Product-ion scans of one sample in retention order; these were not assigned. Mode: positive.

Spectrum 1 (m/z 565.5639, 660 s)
{"peaks": [[104.0056, 12], [135.1254, 14], [201.0811, 11], [281.2961, 22], [282.2758, 29], [283.2895, 12], [293.1299, 12], [299.3027, 32], [300.3036, 12], [310.3123, 100], [315.0206, 12], [337.9627, 12], [371.1597, 12], [458.2764, 11], [498.2865, 12], [521.4062, 13], [563.3771, 11], [563.4869, 15]]}

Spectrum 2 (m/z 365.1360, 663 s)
{"peaks": [[80.9625, 59], [121.1015, 58], [149.1250, 82], [158.1572, 75], [158.9683, 61], [166.0842, 85], [169.0874, 66], [185.8894, 73], [193.1909, 70], [223.0934, 79], [226.9461, 63], [265.1240, 61], [281.1185, 62], [300.8860, 79], [317.6688, 94], [324.3311, 100], [347.1571, 70], [363.1530, 72]]}

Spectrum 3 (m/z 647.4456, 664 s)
{"peaks": [[190.1220, 21], [199.1071, 9], [211.0604, 27], [212.0515, 8], [229.0693, 16], [255.1594, 8], [286.1417, 20], [304.1520, 27], [350.1936, 8], [406.2263, 11], [416.2862, 9], [535.3203, 21], [536.3299, 8], [587.4213, 19], [589.4449, 14], [644.9497, 10], [645.4885, 11], [647.4483, 100]]}

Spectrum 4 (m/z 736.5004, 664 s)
{"peaks": [[164.0258, 22], [237.0751, 23], [238.9695, 34], [239.0877, 100], [257.1119, 22], [288.1885, 22], [399.2188, 27], [527.4153, 24], [611.2979, 22], [733.4803, 56], [733.5184, 40], [733.5850, 33], [733.9818, 29], [734.4844, 31], [734.5239, 42], [734.5408, 32], [734.9845, 27], [736.5043, 47]]}

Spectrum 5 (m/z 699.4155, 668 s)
{"peaks": [[86.0962, 9], [87.0432, 11], [117.0893, 9], [203.1300, 11], [216.1615, 13], [233.0176, 9], [258.1528, 22], [311.2952, 10], [443.2766, 13], [443.7832, 10], [543.0331, 9], [545.3611, 11], [563.3524, 9], [588.2899, 10], [639.2221, 11], [664.9171, 9], [696.6743, 10], [699.4100, 100]]}

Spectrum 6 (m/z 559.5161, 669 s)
{"peaks": [[130.1574, 11], [177.0634, 10], [206.9958, 11], [271.0904, 11], [277.0834, 10], [371.1672, 11], [378.1471, 10], [395.2369, 10], [416.3267, 11], [489.3937, 11], [513.4385, 10], [515.3206, 12], [515.5984, 11], [515.8422, 11], [556.3674, 10], [557.4328, 13], [557.5262, 10], [559.5129, 100]]}

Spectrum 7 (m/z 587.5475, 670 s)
{"peaks": [[121.0665, 11], [127.1114, 10], [134.0184, 11], [157.1015, 14], [171.1174, 11], [175.0956, 9], [187.1464, 10], [226.9523, 10], [298.0514, 10], [313.2131, 9], [359.1296, 9], [430.2920, 12], [537.0368, 10], [540.4722, 12], [584.3765, 9], [585.4738, 10], [585.5312, 10], [587.5460, 100]]}

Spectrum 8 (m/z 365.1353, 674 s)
{"peaks": [[90.9759, 74], [109.0942, 100], [163.0013, 100], [166.1483, 52], [184.8912, 66], [200.8613, 61], [210.0531, 79], [226.9557, 85], [227.0331, 66], [228.1337, 79], [252.1864, 81], [303.1421, 85], [309.0127, 47], [324.3142, 71], [324.3535, 71], [340.1994, 94], [348.9373, 71], [363.2023, 77]]}

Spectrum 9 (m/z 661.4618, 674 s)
{"peaks": [[154.9611, 12], [165.9229, 11], [175.1351, 12], [198.1909, 13], [213.0746, 12], [311.2953, 12], [329.1730, 16], [360.3137, 12], [468.2156, 17], [477.3176, 16], [495.2762, 13], [510.5516, 21], [534.6074, 12], [538.5840, 14], [550.3464, 16], [658.4564, 16], [659.5370, 12], [661.4654, 100]]}

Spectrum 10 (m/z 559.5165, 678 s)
{"peaks": [[90.9778, 15], [107.9697, 16], [185.8922, 18], [220.0870, 17], [226.9504, 17], [254.1823, 15], [274.7918, 22], [314.7879, 18], [357.1396, 17], [439.2804, 15], [469.3272, 15], [474.4043, 19], [515.3185, 26], [516.8453, 14], [521.3474, 15], [557.3555, 16], [557.4387, 15], [559.5153, 100]]}

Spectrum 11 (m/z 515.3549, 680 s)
{"peaks": [[134.0209, 15], [158.9584, 14], [191.9305, 11], [213.1125, 10], [216.9165, 13], [256.2625, 15], [257.2642, 15], [283.2526, 12], [301.1312, 13], [312.0325, 10], [315.2009, 11], [354.9755, 13], [384.3307, 12], [398.2664, 12], [469.3182, 13], [469.3694, 13], [513.3981, 27], [515.3560, 100]]}

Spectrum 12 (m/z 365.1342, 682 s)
{"peaks": [[165.0714, 71], [167.1621, 56], [177.0080, 83], [183.1810, 71], [198.9193, 42], [198.9978, 68], [208.1358, 52], [212.2369, 56], [241.3016, 59], [301.2554, 40], [306.3105, 45], [322.2954, 51], [324.3254, 100], [349.3350, 47], [363.1684, 54], [363.2253, 42], [363.2556, 59], [365.1289, 62]]}

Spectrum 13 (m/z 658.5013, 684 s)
{"peaks": [[176.0606, 18], [225.0757, 18], [226.7907, 12], [322.1349, 11], [334.2372, 11], [359.1752, 10], [389.2491, 12], [439.1495, 12], [488.2955, 11], [490.3138, 10], [544.3594, 25], [545.3646, 22], [546.3724, 30], [547.3710, 19], [601.4445, 24], [613.2512, 12], [656.4831, 100], [658.4999, 99]]}

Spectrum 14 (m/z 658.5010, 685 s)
{"peaks": [[133.0893, 3], [166.0972, 3], [175.1273, 2], [225.0749, 9], [227.1950, 3], [297.2902, 3], [406.9418, 3], [432.2371, 6], [434.2525, 13], [435.2401, 3], [500.3673, 3], [516.3305, 3], [544.3591, 15], [545.3665, 11], [546.3715, 21], [547.3820, 7], [656.4856, 44], [658.5003, 100]]}

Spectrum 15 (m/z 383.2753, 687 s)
{"peaks": [[90.9780, 15], [109.1026, 12], [147.0013, 17], [162.9913, 12], [171.9951, 14], [191.0310, 12], [210.0388, 12], [235.2627, 15], [258.2171, 14], [317.2123, 13], [322.3098, 13], [324.3253, 100], [325.3284, 46], [331.2142, 14], [332.2244, 18], [355.9875, 13], [356.7305, 12], [359.2430, 24]]}

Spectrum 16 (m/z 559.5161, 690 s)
{"peaks": [[80.9500, 29], [162.0484, 36], [163.0698, 36], [169.0486, 29], [183.0948, 36], [199.0958, 28], [216.9221, 31], [226.9551, 32], [228.9841, 30], [245.0741, 35], [255.2355, 35], [337.1555, 29], [515.3196, 41], [536.6407, 37], [556.3721, 35], [557.4338, 32], [557.4944, 66], [559.5138, 100]]}

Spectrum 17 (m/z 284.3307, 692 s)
{"peaks": [[104.9282, 20], [111.1134, 23], [132.0444, 28], [146.0641, 22], [147.0712, 19], [164.0819, 21], [175.0621, 38], [186.0564, 44], [188.0751, 23], [202.0861, 18], [216.1004, 20], [216.9636, 20], [218.8825, 16], [230.2012, 19], [240.2775, 17], [242.2846, 28], [254.2617, 20], [284.3326, 100]]}

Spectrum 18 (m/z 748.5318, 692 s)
{"peaks": [[107.9650, 28], [182.0820, 21], [227.1409, 22], [239.0894, 20], [246.0979, 19], [273.6956, 19], [365.9353, 20], [402.2513, 21], [423.2223, 19], [464.7208, 19], [625.0084, 19], [667.5514, 27], [688.5111, 55], [689.4422, 18], [702.3903, 39], [744.5377, 19], [745.5251, 25], [748.5343, 100]]}

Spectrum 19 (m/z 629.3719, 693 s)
{"peaks": [[89.0616, 11], [107.9737, 10], [180.0972, 10], [191.0364, 10], [232.8964, 10], [239.0987, 14], [269.2411, 10], [317.8958, 10], [370.2030, 11], [373.0004, 13], [396.8235, 10], [435.0699, 14], [498.3488, 11], [544.2524, 11], [559.3728, 14], [561.1185, 10], [627.3115, 13], [629.3746, 100]]}

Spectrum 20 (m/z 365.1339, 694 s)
{"peaks": [[90.9759, 38], [118.9736, 82], [162.0459, 59], [162.9962, 60], [182.8904, 39], [183.1836, 43], [184.1685, 69], [220.1194, 80], [247.1731, 60], [288.0063, 76], [318.2041, 44], [324.3255, 100], [349.3181, 57], [363.2667, 43], [365.1332, 48]]}

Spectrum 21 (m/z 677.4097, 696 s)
{"peaks": [[90.9761, 15], [133.0837, 13], [141.0565, 16], [219.1416, 16], [226.9537, 15], [234.1817, 13], [252.0510, 16], [307.1463, 13], [313.2770, 14], [336.9408, 13], [351.2216, 13], [409.2272, 15], [607.3812, 14], [607.4269, 14], [607.4662, 14], [675.4620, 19], [675.4802, 16], [677.4135, 100]]}

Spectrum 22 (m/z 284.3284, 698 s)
{"peaks": [[83.0831, 24], [88.0773, 27], [95.0864, 25], [118.9625, 20], [159.0707, 26], [160.0375, 26], [170.0604, 23], [175.0595, 36], [186.0515, 52], [200.0616, 19], [201.0751, 45], [216.9248, 19], [217.8802, 24], [227.1284, 32], [240.2322, 33], [254.1247, 20], [268.2921, 22], [284.3318, 100]]}

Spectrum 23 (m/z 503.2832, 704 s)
{"peaks": [[166.1177, 11], [191.0777, 9], [271.1562, 10], [293.1336, 12], [312.2995, 9], [319.1414, 11], [327.1783, 7], [360.1404, 9], [361.0880, 9], [371.1678, 7], [457.2743, 33], [458.2831, 7], [464.9783, 7], [485.4839, 10], [501.3330, 18], [501.3763, 8], [501.4560, 7], [503.2836, 100]]}

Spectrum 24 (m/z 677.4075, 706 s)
{"peaks": [[149.0572, 17], [163.1133, 21], [174.1265, 21], [193.1246, 14], [211.1698, 17], [219.1740, 14], [245.1399, 14], [271.7688, 16], [291.2308, 17], [305.1706, 15], [311.2290, 16], [338.2447, 17], [371.1564, 18], [387.2398, 24], [513.2368, 14], [632.4161, 13], [675.3615, 20], [677.4092, 100]]}

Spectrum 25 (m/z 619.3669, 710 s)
{"peaks": [[177.1642, 12], [253.1473, 13], [289.0738, 13], [299.1545, 14], [474.4005, 11], [483.0124, 11], [483.3576, 11], [485.3701, 11], [532.3490, 17], [546.3559, 17], [557.4333, 12], [571.4031, 11], [573.3564, 17], [586.4457, 16], [594.3867, 13], [603.4062, 13], [617.4592, 18], [619.3655, 100]]}

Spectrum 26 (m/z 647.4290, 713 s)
{"peaks": [[156.0992, 6], [166.0844, 6], [226.9494, 11], [286.9954, 7], [313.1889, 6], [360.2347, 6], [385.1731, 6], [447.2917, 7], [451.4551, 6], [506.0248, 6], [538.9695, 6], [577.4945, 7], [608.4179, 100], [609.4183, 29], [644.4052, 12], [645.4156, 5], [645.5182, 16], [647.4351, 27]]}

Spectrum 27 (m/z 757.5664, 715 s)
{"peaks": [[111.0085, 14], [151.0708, 15], [175.1454, 14], [185.1176, 16], [219.0321, 14], [233.1745, 17], [235.0611, 15], [247.8358, 19], [249.1300, 17], [287.1801, 13], [382.9399, 15], [425.1255, 14], [438.3095, 15], [453.2595, 16], [467.2133, 14], [555.1063, 14], [743.8132, 17], [757.5698, 100]]}

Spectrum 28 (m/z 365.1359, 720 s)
{"peaks": [[90.9758, 84], [109.1023, 30], [156.0864, 48], [158.9581, 40], [161.0149, 65], [162.0470, 62], [175.0349, 45], [182.1838, 59], [184.1775, 66], [184.8904, 51], [226.9638, 55], [265.1010, 47], [324.3182, 100], [327.3928, 39], [345.1742, 52], [350.3233, 40], [363.2852, 33], [365.1361, 61]]}

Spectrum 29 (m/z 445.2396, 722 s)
{"peaks": [[90.9746, 13], [106.9683, 11], [107.0876, 13], [107.9678, 17], [183.0656, 10], [188.0671, 12], [210.0506, 12], [220.9582, 10], [283.1493, 10], [320.1475, 12], [326.1366, 13], [341.1875, 30], [353.2402, 14], [399.2382, 25], [401.1563, 11], [426.3779, 13], [443.3376, 37], [445.2397, 100]]}

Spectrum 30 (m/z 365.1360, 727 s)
{"peaks": [[90.9779, 34], [130.1598, 60], [154.9662, 60], [158.9685, 67], [183.1824, 54], [184.1995, 100], [184.8882, 36], [267.1707, 67], [270.2404, 64], [278.7242, 55], [297.2389, 51], [323.3099, 95], [324.3326, 79], [325.3613, 52], [328.8380, 76]]}

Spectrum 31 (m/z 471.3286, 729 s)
{"peaks": [[117.0517, 11], [135.0007, 11], [158.9683, 14], [174.9510, 12], [176.0782, 10], [200.9501, 10], [221.0731, 11], [223.1172, 10], [236.9028, 11], [238.9480, 11], [322.1525, 9], [348.9633, 11], [426.2950, 11], [463.2862, 9], [469.1925, 9], [469.3217, 23], [469.4439, 20], [471.3267, 100]]}

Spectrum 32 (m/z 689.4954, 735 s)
{"peaks": [[89.0616, 8], [206.9014, 7], [218.9149, 8], [226.9581, 7], [240.1941, 9], [306.1085, 8], [389.2448, 7], [465.2498, 8], [531.3397, 8], [577.3749, 21], [604.9055, 9], [654.7708, 8], [686.3709, 8], [686.4435, 11], [687.1367, 8], [687.3737, 9], [687.4557, 12], [689.4968, 100]]}

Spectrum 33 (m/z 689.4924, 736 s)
{"peaks": [[133.0825, 10], [161.0249, 12], [284.2566, 10], [315.8853, 11], [398.2973, 11], [465.2382, 11], [471.3281, 11], [549.4880, 12], [567.5637, 11], [577.3664, 27], [578.3759, 22], [616.3255, 10], [620.4632, 10], [686.4370, 15], [686.7919, 13], [687.4318, 12], [687.5146, 15], [689.4940, 100]]}

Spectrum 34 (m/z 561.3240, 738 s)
{"peaks": [[55.9289, 13], [140.9548, 17], [160.1636, 12], [165.0687, 15], [184.8880, 13], [199.1661, 14], [284.2269, 14], [303.3567, 14], [315.0913, 16], [331.3370, 14], [358.9528, 13], [436.9794, 16], [553.3474, 14], [556.4521, 14], [558.4391, 16], [559.3757, 67], [559.5162, 62], [561.3260, 100]]}

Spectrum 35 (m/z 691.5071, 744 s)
{"peaks": [[145.0814, 10], [154.9706, 10], [176.0672, 17], [177.1265, 12], [208.8816, 10], [216.9222, 9], [281.1846, 10], [345.1517, 10], [383.2002, 12], [478.7603, 9], [549.4865, 13], [577.3724, 21], [577.8580, 9], [579.3774, 24], [580.3887, 11], [676.1581, 9], [689.4926, 71], [691.5050, 100]]}

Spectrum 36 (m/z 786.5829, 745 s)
{"peaks": [[87.0412, 10], [200.1206, 8], [243.9406, 10], [279.0851, 22], [281.1079, 11], [297.0975, 12], [322.2161, 9], [336.9870, 9], [342.2477, 11], [353.1603, 9], [419.9437, 10], [675.4554, 9], [677.4150, 12], [717.3932, 9], [765.1622, 10], [783.2103, 9], [784.5657, 32], [786.5815, 100]]}

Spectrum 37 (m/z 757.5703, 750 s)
{"peaks": [[107.9699, 13], [158.9711, 12], [162.9077, 12], [164.9209, 11], [185.0560, 12], [216.9196, 14], [309.1950, 11], [311.6888, 11], [316.9471, 11], [329.2386, 11], [368.0075, 11], [402.9700, 11], [435.1536, 11], [438.3068, 12], [504.1265, 11], [547.2952, 11], [645.4519, 29], [757.5712, 100]]}

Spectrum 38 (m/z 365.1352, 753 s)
{"peaks": [[90.9780, 100], [95.0827, 37], [106.0388, 43], [145.0267, 35], [158.9705, 45], [162.0568, 45], [183.1783, 40], [184.1724, 47], [184.8853, 30], [189.0386, 47], [226.9523, 39], [265.0854, 30], [314.9008, 42], [324.3221, 40], [324.3579, 40], [325.1675, 35], [326.3623, 36], [346.8499, 36]]}

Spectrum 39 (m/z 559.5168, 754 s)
{"peaks": [[87.0526, 19], [90.9769, 20], [120.0168, 18], [158.9596, 20], [192.0379, 17], [197.1207, 21], [216.9163, 18], [226.9468, 27], [296.9066, 16], [333.0946, 17], [337.9814, 19], [355.0805, 17], [399.2351, 21], [511.2434, 22], [515.3187, 24], [556.3167, 17], [557.4397, 21], [559.5143, 100]]}

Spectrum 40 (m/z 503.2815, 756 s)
{"peaks": [[105.0647, 11], [162.0450, 13], [163.0015, 12], [172.9847, 13], [259.1828, 17], [287.1369, 12], [301.2072, 11], [331.2143, 14], [370.1612, 12], [371.0797, 12], [371.1620, 20], [388.0930, 12], [411.2685, 16], [457.2719, 24], [501.1801, 13], [501.3421, 14], [501.4846, 13], [503.2826, 100]]}

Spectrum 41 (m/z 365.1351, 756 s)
{"peaks": [[90.9752, 82], [158.9635, 34], [162.0486, 34], [184.9801, 48], [192.1592, 42], [196.1367, 61], [200.9123, 27], [226.9454, 100], [242.9877, 25], [254.2777, 43], [282.9985, 38], [317.0956, 56], [322.3028, 44], [324.3265, 53], [335.1950, 50], [349.3195, 50], [352.3848, 33], [363.1611, 41]]}

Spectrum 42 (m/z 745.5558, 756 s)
{"peaks": [[105.0688, 13], [111.1114, 12], [134.9979, 12], [176.0652, 14], [218.9209, 11], [243.9430, 15], [292.2120, 11], [312.2995, 12], [380.2497, 12], [413.1897, 11], [461.3205, 11], [465.8961, 11], [511.0502, 12], [634.4553, 14], [735.4783, 13], [743.4453, 14], [743.5873, 11], [745.5591, 100]]}

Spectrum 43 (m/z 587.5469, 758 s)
{"peaks": [[79.9640, 15], [80.9482, 15], [86.0410, 18], [90.9755, 14], [135.0053, 15], [185.0070, 15], [217.0775, 17], [242.2165, 16], [283.1823, 15], [311.2919, 18], [329.1840, 14], [360.2119, 16], [392.8931, 13], [419.0287, 14], [547.4200, 16], [584.3625, 13], [585.4562, 19], [587.5472, 100]]}

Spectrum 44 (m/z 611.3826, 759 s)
{"peaks": [[147.0677, 11], [167.0540, 14], [221.0890, 18], [222.0880, 13], [239.0944, 16], [281.0552, 14], [285.0094, 19], [299.0612, 17], [355.0704, 100], [355.3761, 11], [356.0652, 32], [357.0685, 10], [358.0617, 12], [372.0940, 11], [416.0321, 22], [419.9890, 12], [489.0457, 11], [611.3851, 28]]}

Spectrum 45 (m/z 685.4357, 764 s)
{"peaks": [[132.1039, 13], [132.8659, 16], [157.1441, 19], [213.0110, 14], [226.9549, 32], [239.0958, 14], [264.1833, 13], [270.9632, 17], [465.0770, 13], [508.9268, 14], [522.0109, 16], [526.8911, 13], [559.5050, 18], [670.4452, 13], [682.5337, 13], [683.4499, 49], [683.5450, 17], [685.4333, 100]]}

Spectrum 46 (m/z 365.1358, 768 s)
{"peaks": [[90.9743, 70], [96.0427, 90], [97.0114, 67], [120.0711, 40], [158.9758, 62], [160.0277, 64], [161.0504, 44], [162.0535, 78], [184.1642, 100], [205.1608, 99], [214.1296, 48], [237.0098, 82], [258.0603, 84], [284.2871, 53], [309.1279, 49], [324.3279, 82], [328.0738, 63], [348.1578, 44]]}

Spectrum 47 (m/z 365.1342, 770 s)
{"peaks": [[90.9759, 100], [162.9936, 52], [176.0596, 52], [179.0608, 43], [213.1238, 53], [226.9460, 29], [260.2171, 38], [261.2603, 42], [269.9818, 25], [307.1909, 45], [307.2641, 57], [324.3521, 90], [336.9509, 60], [349.3271, 86], [350.3235, 51], [365.1292, 26]]}

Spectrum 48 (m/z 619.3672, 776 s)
{"peaks": [[213.1124, 14], [341.1572, 13], [347.2129, 13], [403.3366, 12], [404.3913, 13], [418.0486, 13], [440.1351, 15], [452.0126, 11], [466.8703, 12], [496.3096, 14], [537.3888, 19], [616.4521, 12], [616.5732, 20], [617.4129, 12], [617.4595, 28], [617.4807, 18], [617.4891, 12], [619.3647, 100]]}

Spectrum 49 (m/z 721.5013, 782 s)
{"peaks": [[162.0530, 15], [226.9514, 14], [238.8673, 12], [249.9334, 13], [302.2072, 15], [340.7228, 14], [380.7444, 12], [421.3335, 12], [438.8124, 17], [551.3265, 16], [577.5128, 47], [578.5234, 13], [585.4854, 14], [607.3884, 18], [685.4332, 100], [686.4224, 22], [719.4845, 18], [719.5236, 20]]}

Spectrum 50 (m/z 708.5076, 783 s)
{"peaks": [[175.1266, 12], [216.9311, 11], [440.1418, 14], [495.2632, 42], [496.2622, 26], [551.3267, 75], [552.3298, 14], [553.3323, 14], [563.4947, 12], [607.3873, 63], [608.3894, 44], [608.4856, 15], [609.3967, 13], [610.3998, 13], [663.4517, 100], [664.4521, 34], [665.4520, 20], [705.5174, 12]]}

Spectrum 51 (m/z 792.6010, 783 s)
{"peaks": [[130.1593, 100], [131.1630, 18], [132.9867, 10], [218.9210, 8], [443.8363, 9], [486.2530, 9], [523.2946, 9], [539.3965, 8], [551.3310, 20], [565.8637, 9], [607.3928, 19], [608.4019, 18], [663.4449, 28], [664.4534, 18], [745.1569, 10], [746.6772, 11], [756.4814, 9], [791.0679, 9]]}

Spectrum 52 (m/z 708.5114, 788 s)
{"peaks": [[184.0707, 4], [439.1996, 7], [495.2642, 60], [496.2685, 18], [497.2746, 6], [551.3287, 100], [551.3957, 5], [552.3293, 27], [553.3387, 6], [607.3916, 75], [608.3932, 38], [609.3988, 12], [663.4528, 78], [664.4558, 29], [665.4556, 12], [706.4861, 4]]}

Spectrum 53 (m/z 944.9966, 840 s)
{"peaks": [[183.1079, 52], [324.9159, 59], [324.9589, 69], [399.4207, 70], [415.9327, 67], [461.2466, 53], [550.8801, 69], [622.3907, 55], [643.4651, 77], [683.7318, 55], [776.8591, 58], [786.6414, 56], [787.3218, 53], [796.4008, 59], [837.5353, 59], [847.4194, 54], [935.4611, 74], [944.9900, 100]]}

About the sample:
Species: Pseudomonas aeruginosa
Mass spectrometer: maXis
Preparation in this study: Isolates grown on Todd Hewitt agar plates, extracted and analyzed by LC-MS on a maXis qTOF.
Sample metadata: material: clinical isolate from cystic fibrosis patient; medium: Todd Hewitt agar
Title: CF Strains Todd Hewitt Agar
